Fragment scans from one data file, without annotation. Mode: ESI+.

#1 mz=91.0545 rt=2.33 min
**ABUNDANT (> 40 %)** 65.031
**LOW ABUNDANCE (≤ 10 %)** 41.033 51.016 63.015

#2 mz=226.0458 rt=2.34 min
**ABUNDANT (> 40 %)** 44.972 84.072 95.051 118.985
**LESS ABUNDANT (10–40 %)** 117.975 134.083 181.097 208.087
**LOW ABUNDANCE (≤ 10 %)** 84.106 122.049

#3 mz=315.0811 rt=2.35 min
**ABUNDANT (> 40 %)** 182.033 257.064
**LESS ABUNDANT (10–40 %)** 138.043 239.054
**LOW ABUNDANCE (≤ 10 %)** 72.074 94.055 110.012 137.096 154.001 156.017 166.059 181.084 253.070 271.082

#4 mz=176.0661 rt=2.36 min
**ABUNDANT (> 40 %)** 70.060 131.095
**LESS ABUNDANT (10–40 %)** 61.024 71.044 71.056 100.053 104.044 107.045 112.107 117.068 131.024 160.107

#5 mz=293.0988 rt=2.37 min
**ABUNDANT (> 40 %)** 132.060 160.054
**LESS ABUNDANT (10–40 %)** 86.055 88.034 114.049
**LOW ABUNDANCE (≤ 10 %)** 56.046 60.040 74.055 102.049 104.064

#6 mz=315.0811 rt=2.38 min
**ABUNDANT (> 40 %)** 182.036 257.068
**LESS ABUNDANT (10–40 %)** 72.076 137.099 154.005
**LOW ABUNDANCE (≤ 10 %)** 66.027 110.015 132.058 138.047 163.078 183.043 239.058 253.069 256.061

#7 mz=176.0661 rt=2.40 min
**ABUNDANT (> 40 %)** 70.060 71.062 86.001 145.070 147.940
**LESS ABUNDANT (10–40 %)** 86.088 101.017 121.068
**LOW ABUNDANCE (≤ 10 %)** 71.086

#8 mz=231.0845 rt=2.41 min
**ABUNDANT (> 40 %)** 70.060 71.063 84.075 130.079 144.086 144.106
**LESS ABUNDANT (10–40 %)** 57.029 60.041 60.076 85.058 113.052 116.054 116.100 142.079

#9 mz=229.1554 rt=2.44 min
**ABUNDANT (> 40 %)** 70.062 142.082
**LESS ABUNDANT (10–40 %)** 58.062 60.078 114.051 124.071
**LOW ABUNDANCE (≤ 10 %)** 59.070 68.046 96.076 114.087 116.067 170.077

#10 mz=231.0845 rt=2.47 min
**ABUNDANT (> 40 %)** 60.040 60.077 70.062 71.064 84.077 127.083 142.082 143.085 144.085
**LESS ABUNDANT (10–40 %)** 58.061 128.068 129.097 156.096 189.127

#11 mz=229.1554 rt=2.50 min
**ABUNDANT (> 40 %)** 70.062 142.083
**LESS ABUNDANT (10–40 %)** 58.063 60.078 114.051 124.072
**LOW ABUNDANCE (≤ 10 %)** 59.070 68.047 114.088 126.088 170.077

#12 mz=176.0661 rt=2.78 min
**ABUNDANT (> 40 %)** 71.069 130.121 131.069
**LESS ABUNDANT (10–40 %)** 43.031 56.963 70.066 97.076 107.061 112.022 121.044 130.033 132.046 133.048 159.062

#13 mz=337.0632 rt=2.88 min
**ABUNDANT (> 40 %)** 204.024 337.060
**LESS ABUNDANT (10–40 %)** 132.002 138.053 146.018 176.066 203.075 247.066 279.055
**LOW ABUNDANCE (≤ 10 %)** 160.035 175.044 198.024 217.054 233.048

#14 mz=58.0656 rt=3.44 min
**ABUNDANT (> 40 %)** 42.034 43.042
**LESS ABUNDANT (10–40 %)** 41.039 58.066

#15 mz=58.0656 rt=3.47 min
**ABUNDANT (> 40 %)** 42.034 43.042
**LESS ABUNDANT (10–40 %)** 41.039 58.064

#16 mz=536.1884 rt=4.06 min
**ABUNDANT (> 40 %)** 192.066 209.092
**LESS ABUNDANT (10–40 %)** 94.065 136.076
**LOW ABUNDANCE (≤ 10 %)** 146.061 150.054 163.087 174.054 193.069 210.094

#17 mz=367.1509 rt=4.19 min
**ABUNDANT (> 40 %)** 229.091 230.074
**LESS ABUNDANT (10–40 %)** 144.074 156.074 184.069 188.064 202.079 247.101 254.073 258.105 284.084 296.083 332.107 350.118

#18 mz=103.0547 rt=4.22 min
**ABUNDANT (> 40 %)** 77.027
**LESS ABUNDANT (10–40 %)** 51.013

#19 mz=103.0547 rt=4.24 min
**ABUNDANT (> 40 %)** 77.027
**LESS ABUNDANT (10–40 %)** 51.013

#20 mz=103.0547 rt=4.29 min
**ABUNDANT (> 40 %)** 77.027
**LESS ABUNDANT (10–40 %)** 51.013

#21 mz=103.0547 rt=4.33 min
**ABUNDANT (> 40 %)** 77.027
**LESS ABUNDANT (10–40 %)** 51.013

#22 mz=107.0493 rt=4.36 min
**ABUNDANT (> 40 %)** 77.027 79.042
**LESS ABUNDANT (10–40 %)** 51.013

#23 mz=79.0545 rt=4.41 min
**ABUNDANT (> 40 %)** 51.013 77.027
**LOW ABUNDANCE (≤ 10 %)** 53.028

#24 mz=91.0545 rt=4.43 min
**ABUNDANT (> 40 %)** 65.027
**LESS ABUNDANT (10–40 %)** 41.029
**LOW ABUNDANCE (≤ 10 %)** 51.013 63.012

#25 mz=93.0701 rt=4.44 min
**ABUNDANT (> 40 %)** 77.027
**LESS ABUNDANT (10–40 %)** 51.013 91.042
**LOW ABUNDANCE (≤ 10 %)** 53.029 65.027 66.035 78.035

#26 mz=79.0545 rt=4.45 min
**ABUNDANT (> 40 %)** 51.013 77.027
**LOW ABUNDANCE (≤ 10 %)** 53.028

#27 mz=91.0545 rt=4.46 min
**ABUNDANT (> 40 %)** 65.028
**LESS ABUNDANT (10–40 %)** 41.029
**LOW ABUNDANCE (≤ 10 %)** 51.013 63.012

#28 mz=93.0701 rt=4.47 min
**ABUNDANT (> 40 %)** 51.013 77.027
**LESS ABUNDANT (10–40 %)** 91.042
**LOW ABUNDANCE (≤ 10 %)** 53.028 65.027 66.034 78.035

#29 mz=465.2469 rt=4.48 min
**ABUNDANT (> 40 %)** 120.067 129.089 147.099 172.057 294.167 319.126 351.189 448.207
**LESS ABUNDANT (10–40 %)** 84.069 130.073 144.063 430.196 449.208
**LOW ABUNDANCE (≤ 10 %)** 291.132

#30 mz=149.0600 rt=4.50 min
**ABUNDANT (> 40 %)** 77.027 79.043 103.042
**LESS ABUNDANT (10–40 %)** 91.042 93.057 107.036
**LOW ABUNDANCE (≤ 10 %)** 43.009 51.013 105.057

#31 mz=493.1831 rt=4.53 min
**ABUNDANT (> 40 %)** 166.072
**LESS ABUNDANT (10–40 %)** 120.067 152.057
**LOW ABUNDANCE (≤ 10 %)** 167.076

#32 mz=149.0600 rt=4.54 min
**ABUNDANT (> 40 %)** 77.027 79.042 103.042
**LESS ABUNDANT (10–40 %)** 91.042 93.057
**LOW ABUNDANCE (≤ 10 %)** 51.013 105.057 107.036 121.052

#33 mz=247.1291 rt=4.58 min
**ABUNDANT (> 40 %)** 72.069 84.032
**LESS ABUNDANT (10–40 %)** 118.072 184.083
**LOW ABUNDANCE (≤ 10 %)** 55.044 56.039 102.042 130.035 156.087 230.088

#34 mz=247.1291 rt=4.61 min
**ABUNDANT (> 40 %)** 72.069 84.032
**LESS ABUNDANT (10–40 %)** 118.073 184.082
**LOW ABUNDANCE (≤ 10 %)** 55.044 56.039 86.084 102.043 130.036 156.089 230.088

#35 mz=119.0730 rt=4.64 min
**ABUNDANT (> 40 %)** 77.027 91.042 103.042
**LESS ABUNDANT (10–40 %)** 65.028 92.049 104.037
**LOW ABUNDANCE (≤ 10 %)** 42.025 51.013 58.056 62.971 93.046 93.057 102.033 117.045

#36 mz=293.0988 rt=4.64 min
**ABUNDANT (> 40 %)** 132.052 160.047
**LESS ABUNDANT (10–40 %)** 86.048 114.042
**LOW ABUNDANCE (≤ 10 %)** 60.034 74.049 84.069 88.027 102.043 133.058

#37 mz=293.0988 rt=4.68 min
**ABUNDANT (> 40 %)** 132.053 160.047
**LESS ABUNDANT (10–40 %)** 86.048 88.028 114.043
**LOW ABUNDANCE (≤ 10 %)** 56.040 60.034 74.049 84.070 102.043 104.059

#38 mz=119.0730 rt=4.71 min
**ABUNDANT (> 40 %)** 77.032 91.048 103.047 104.043
**LESS ABUNDANT (10–40 %)** 65.033 90.896 92.055
**LOW ABUNDANCE (≤ 10 %)** 42.029 56.052 58.059 59.067 62.977 80.043 102.040

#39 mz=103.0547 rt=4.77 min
**ABUNDANT (> 40 %)** 77.037
**LESS ABUNDANT (10–40 %)** 51.022 103.052

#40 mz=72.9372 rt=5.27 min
**ABUNDANT (> 40 %)** 55.934 72.937
**LESS ABUNDANT (10–40 %)** 42.034 43.018 44.993 55.054 57.057
**LOW ABUNDANCE (≤ 10 %)** 42.139 55.956 56.012 56.048 56.057 58.061

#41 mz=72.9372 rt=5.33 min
**ABUNDANT (> 40 %)** 55.934 72.937
**LESS ABUNDANT (10–40 %)** 55.054 56.055 57.057
**LOW ABUNDANCE (≤ 10 %)** 42.034 43.018 43.038 44.991 45.016 45.032 55.017 58.039 58.062

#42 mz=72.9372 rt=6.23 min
**ABUNDANT (> 40 %)** 55.935 72.938
**LESS ABUNDANT (10–40 %)** 42.034 57.058
**LOW ABUNDANCE (≤ 10 %)** 41.014 44.050 44.997 53.038 56.058

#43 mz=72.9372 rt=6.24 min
**ABUNDANT (> 40 %)** 55.935 72.937
**LESS ABUNDANT (10–40 %)** 42.034 56.050 56.965 57.057
**LOW ABUNDANCE (≤ 10 %)** 44.050 44.981 44.997 55.018 55.056 55.959 56.239 70.064

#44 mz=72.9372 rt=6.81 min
**ABUNDANT (> 40 %)** 55.935 72.937
**LESS ABUNDANT (10–40 %)** 55.055 56.965 57.058 58.060
**LOW ABUNDANCE (≤ 10 %)** 42.035 44.997 55.956 56.049

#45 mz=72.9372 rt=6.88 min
**ABUNDANT (> 40 %)** 55.935 72.937
**LESS ABUNDANT (10–40 %)** 56.054 56.965 58.062
**LOW ABUNDANCE (≤ 10 %)** 42.035 43.037 44.050 44.998 45.016 55.054 57.054

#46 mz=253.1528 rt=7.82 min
**ABUNDANT (> 40 %)** 46.029 56.965 122.989 154.085 178.115 187.994 208.132 234.992 253.153
**LESS ABUNDANT (10–40 %)** 125.068 140.070 166.034 179.091 225.075

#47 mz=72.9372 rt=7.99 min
**ABUNDANT (> 40 %)** 55.935 72.937
**LESS ABUNDANT (10–40 %)** 57.057
**LOW ABUNDANCE (≤ 10 %)** 40.027 42.034 44.048 44.997 55.055 56.049 56.057 58.060

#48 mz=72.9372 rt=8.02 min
**ABUNDANT (> 40 %)** 55.935 72.937
**LESS ABUNDANT (10–40 %)** 42.034 57.057
**LOW ABUNDANCE (≤ 10 %)** 43.018 44.050 44.997 45.034 45.053 53.038 56.048 56.059 56.941 56.966

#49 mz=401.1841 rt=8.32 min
**ABUNDANT (> 40 %)** 183.070 227.060
**LESS ABUNDANT (10–40 %)** 155.039 215.051 271.113
**LOW ABUNDANCE (≤ 10 %)** 96.997 125.027 169.017 184.073 185.076 187.055 227.121 228.062 285.101

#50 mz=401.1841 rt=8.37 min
**ABUNDANT (> 40 %)** 183.069 227.059
**LESS ABUNDANT (10–40 %)** 155.038 169.017 271.113
**LOW ABUNDANCE (≤ 10 %)** 96.997 125.028 139.044 187.053 213.071 215.048 227.122 228.064 285.101

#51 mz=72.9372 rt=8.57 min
**ABUNDANT (> 40 %)** 55.935 72.937
**LESS ABUNDANT (10–40 %)** 55.054 56.051 57.057
**LOW ABUNDANCE (≤ 10 %)** 42.034 43.000 43.037 44.997 54.042 55.957 56.964 58.061

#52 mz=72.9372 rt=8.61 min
**ABUNDANT (> 40 %)** 55.935 72.937
**LESS ABUNDANT (10–40 %)** 42.034 57.057
**LOW ABUNDANCE (≤ 10 %)** 43.038 44.050 44.997 53.039 55.055 56.049 56.058 56.964 57.986 58.062

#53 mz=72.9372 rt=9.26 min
**ABUNDANT (> 40 %)** 55.934 72.937
**LESS ABUNDANT (10–40 %)** 55.054
**LOW ABUNDANCE (≤ 10 %)** 40.027 42.034 43.053 43.984 44.992 45.015 45.034 56.049 56.965 57.056 58.061

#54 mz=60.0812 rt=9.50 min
**ABUNDANT (> 40 %)** 44.050
**LESS ABUNDANT (10–40 %)** 45.058 60.081
**LOW ABUNDANCE (≤ 10 %)** 42.034

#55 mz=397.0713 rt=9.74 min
**ABUNDANT (> 40 %)** 174.022 218.013
**LESS ABUNDANT (10–40 %)** 309.091
**LOW ABUNDANCE (≤ 10 %)** 67.981 144.011 175.025 192.033 219.016 340.048 397.071

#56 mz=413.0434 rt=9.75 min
**ABUNDANT (> 40 %)** 325.063
**LESS ABUNDANT (10–40 %)** 118.065 189.995 268.042
**LOW ABUNDANCE (≤ 10 %)** 105.034 269.044 323.050 326.067 370.056

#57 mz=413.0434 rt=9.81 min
**ABUNDANT (> 40 %)** 325.063
**LESS ABUNDANT (10–40 %)** 118.065 189.995 268.042 370.059
**LOW ABUNDANCE (≤ 10 %)** 105.032 208.005 251.993 323.045 326.067

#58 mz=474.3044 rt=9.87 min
**ABUNDANT (> 40 %)** 327.120 474.304
**LESS ABUNDANT (10–40 %)** 227.115
**LOW ABUNDANCE (≤ 10 %)** 84.080 95.060 129.105 132.043 185.092 231.170 244.140 328.122 340.196 357.224 375.234

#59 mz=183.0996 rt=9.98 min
**ABUNDANT (> 40 %)** 65.033 68.998 72.937 78.950 81.069 84.081 96.939 108.069 111.045 121.022 126.053 132.067 150.999 151.083

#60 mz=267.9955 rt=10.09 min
**ABUNDANT (> 40 %)** 163.006
**LESS ABUNDANT (10–40 %)** 147.011 147.982
**LOW ABUNDANCE (≤ 10 %)** 148.988 226.967

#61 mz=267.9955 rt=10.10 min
**ABUNDANT (> 40 %)** 163.007
**LESS ABUNDANT (10–40 %)** 147.011 147.983
**LOW ABUNDANCE (≤ 10 %)** 56.966 226.969

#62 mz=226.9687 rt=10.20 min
**ABUNDANT (> 40 %)** 147.012 147.983 163.006
**LESS ABUNDANT (10–40 %)** 56.965
**LOW ABUNDANCE (≤ 10 %)** 43.018 70.066 71.071 84.081 116.072 125.068 125.997 153.014 155.045 209.129

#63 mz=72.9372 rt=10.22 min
**ABUNDANT (> 40 %)** 55.935 72.937
**LESS ABUNDANT (10–40 %)** 42.033 57.057
**LOW ABUNDANCE (≤ 10 %)** 43.018 44.996 45.034 53.038 55.054 56.050

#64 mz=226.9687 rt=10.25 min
**ABUNDANT (> 40 %)** 147.011 147.983 163.007
**LOW ABUNDANCE (≤ 10 %)** 56.965 110.989 119.026 119.917 121.058 125.070 153.066 209.121 210.076 226.965

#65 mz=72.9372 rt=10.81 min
**ABUNDANT (> 40 %)** 55.935 72.937
**LESS ABUNDANT (10–40 %)** 57.057
**LOW ABUNDANCE (≤ 10 %)** 43.019 43.038 44.050 44.980 44.997 57.987 58.040

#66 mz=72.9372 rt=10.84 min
**ABUNDANT (> 40 %)** 55.934 72.937
**LESS ABUNDANT (10–40 %)** 56.050 57.058
**LOW ABUNDANCE (≤ 10 %)** 42.033 43.018 43.055 43.983 44.049 45.032 55.054

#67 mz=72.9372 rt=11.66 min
**ABUNDANT (> 40 %)** 55.935 72.937
**LESS ABUNDANT (10–40 %)** 57.057
**LOW ABUNDANCE (≤ 10 %)** 42.033 43.983 44.997 54.946 55.054 56.051 56.964 58.057

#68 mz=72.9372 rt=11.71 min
**ABUNDANT (> 40 %)** 55.935 72.937
**LESS ABUNDANT (10–40 %)** 57.057
**LOW ABUNDANCE (≤ 10 %)** 42.034 43.019 44.994 45.034 55.055 56.050

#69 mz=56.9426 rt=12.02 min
**ABUNDANT (> 40 %)** 56.943
**LESS ABUNDANT (10–40 %)** 42.034
**LOW ABUNDANCE (≤ 10 %)** 41.038 54.937

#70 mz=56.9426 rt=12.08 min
**ABUNDANT (> 40 %)** 42.034 56.943

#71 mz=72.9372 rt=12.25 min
**ABUNDANT (> 40 %)** 55.935 72.937
**LESS ABUNDANT (10–40 %)** 55.055
**LOW ABUNDANCE (≤ 10 %)** 42.033 44.997 54.042 56.965 57.058

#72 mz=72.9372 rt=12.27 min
**ABUNDANT (> 40 %)** 55.935 72.937
**LESS ABUNDANT (10–40 %)** 55.054 57.058
**LOW ABUNDANCE (≤ 10 %)** 41.026 42.034 44.997 45.046 56.057 57.046 58.060 64.969

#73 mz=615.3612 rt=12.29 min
**ABUNDANT (> 40 %)** 615.360
**LESS ABUNDANT (10–40 %)** 110.070 322.184 431.237 441.253
**LOW ABUNDANCE (≤ 10 %)** 121.081 154.059 249.085 285.134 287.084 356.079 469.250 522.714 568.630

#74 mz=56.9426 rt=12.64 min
**ABUNDANT (> 40 %)** 42.034 56.940
**LESS ABUNDANT (10–40 %)** 43.018
**LOW ABUNDANCE (≤ 10 %)** 41.040 42.924

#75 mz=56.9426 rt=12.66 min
**ABUNDANT (> 40 %)** 56.942
**LESS ABUNDANT (10–40 %)** 42.034
**LOW ABUNDANCE (≤ 10 %)** 51.986

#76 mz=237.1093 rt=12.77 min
**ABUNDANT (> 40 %)** 51.940 72.080 93.072 120.079 123.079 135.089 139.040 146.057 148.019 151.038 193.027 219.081 219.142
**LESS ABUNDANT (10–40 %)** 68.045

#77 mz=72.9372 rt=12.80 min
**ABUNDANT (> 40 %)** 55.934 72.937
**LESS ABUNDANT (10–40 %)** 42.034 55.054 57.058 58.061
**LOW ABUNDANCE (≤ 10 %)** 43.038 43.984 44.050 44.978 44.998 56.051 56.965

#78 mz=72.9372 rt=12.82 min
**ABUNDANT (> 40 %)** 55.934 72.937
**LESS ABUNDANT (10–40 %)** 55.054 57.057 58.062
**LOW ABUNDANCE (≤ 10 %)** 42.033 44.050 44.997 45.034 45.048 53.039 56.049 56.058

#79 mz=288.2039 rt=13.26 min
**ABUNDANT (> 40 %)** 86.117 175.143
**LESS ABUNDANT (10–40 %)** 60.074 70.085 116.092 156.136 158.116 271.200
**LOW ABUNDANCE (≤ 10 %)** 112.108 115.108 130.120 157.132 229.179 253.189

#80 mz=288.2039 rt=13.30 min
**ABUNDANT (> 40 %)** 86.117 175.143
**LESS ABUNDANT (10–40 %)** 60.074 70.085 116.093 156.136 158.116 271.200
**LOW ABUNDANCE (≤ 10 %)** 112.109 115.108 130.120 157.132 229.178 253.190

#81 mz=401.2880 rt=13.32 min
**ABUNDANT (> 40 %)** 175.143
**LESS ABUNDANT (10–40 %)** 86.117 158.116 199.204 227.199 271.200
**LOW ABUNDANCE (≤ 10 %)** 60.074 70.084 115.109 116.092 156.136 176.145 366.272 384.282

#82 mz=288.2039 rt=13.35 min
**ABUNDANT (> 40 %)** 86.117 175.143
**LESS ABUNDANT (10–40 %)** 60.074 70.084 116.092 156.136 158.115 271.200
**LOW ABUNDANCE (≤ 10 %)** 112.108 115.108 130.120 176.145 229.179 253.190

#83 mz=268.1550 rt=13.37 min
**ABUNDANT (> 40 %)** 56.068 72.100 74.080 98.117 116.129 145.087 191.094
**LESS ABUNDANT (10–40 %)** 165.078 226.131
**LOW ABUNDANCE (≤ 10 %)** 43.071 44.066 58.084 163.098 250.168

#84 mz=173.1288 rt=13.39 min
**ABUNDANT (> 40 %)** 44.066 60.063 86.117
**LESS ABUNDANT (10–40 %)** 43.070 72.064 128.129
**LOW ABUNDANCE (≤ 10 %)** 42.050 43.034 45.050 54.051 56.067 58.083 87.076 112.134

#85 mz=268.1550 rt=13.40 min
**ABUNDANT (> 40 %)** 56.068 72.100 74.080 98.117 116.129 145.088 191.094
**LESS ABUNDANT (10–40 %)** 165.078 226.131
**LOW ABUNDANCE (≤ 10 %)** 43.071 58.083 84.065 225.121 250.167

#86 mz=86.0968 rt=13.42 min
**ABUNDANT (> 40 %)** 41.055 43.071 44.066
**LOW ABUNDANCE (≤ 10 %)** 42.050 57.075 59.014

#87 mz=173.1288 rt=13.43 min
**ABUNDANT (> 40 %)** 44.067 60.063 86.116
**LESS ABUNDANT (10–40 %)** 41.056 43.071 55.952 70.083 93.091 128.130
**LOW ABUNDANCE (≤ 10 %)** 55.074 70.048 73.058 77.057 80.031

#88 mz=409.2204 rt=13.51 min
**ABUNDANT (> 40 %)** 225.122 296.159
**LESS ABUNDANT (10–40 %)** 278.148
**LOW ABUNDANCE (≤ 10 %)** 110.093 195.112 197.127 207.111 208.096 226.124 232.143 237.122 297.162 350.204 381.244

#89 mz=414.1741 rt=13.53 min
**ABUNDANT (> 40 %)** 70.084 112.108 175.142 289.185
**LESS ABUNDANT (10–40 %)** 87.076 95.081 110.094 115.109 116.092 143.068 158.116 159.115 272.158 397.167

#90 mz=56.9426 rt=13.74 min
**ABUNDANT (> 40 %)** 56.943
**LESS ABUNDANT (10–40 %)** 42.035
**LOW ABUNDANCE (≤ 10 %)** 41.025

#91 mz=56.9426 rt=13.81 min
**ABUNDANT (> 40 %)** 56.942
**LESS ABUNDANT (10–40 %)** 41.027 42.034
**LOW ABUNDANCE (≤ 10 %)** 42.238

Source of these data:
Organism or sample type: Homo sapiens
Instrument: 6545 Q-TOF LC/MS
Sample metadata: dose: 25 uL injection
Title: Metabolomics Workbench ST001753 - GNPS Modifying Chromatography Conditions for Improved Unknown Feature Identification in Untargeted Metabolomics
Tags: GNPS
Accession: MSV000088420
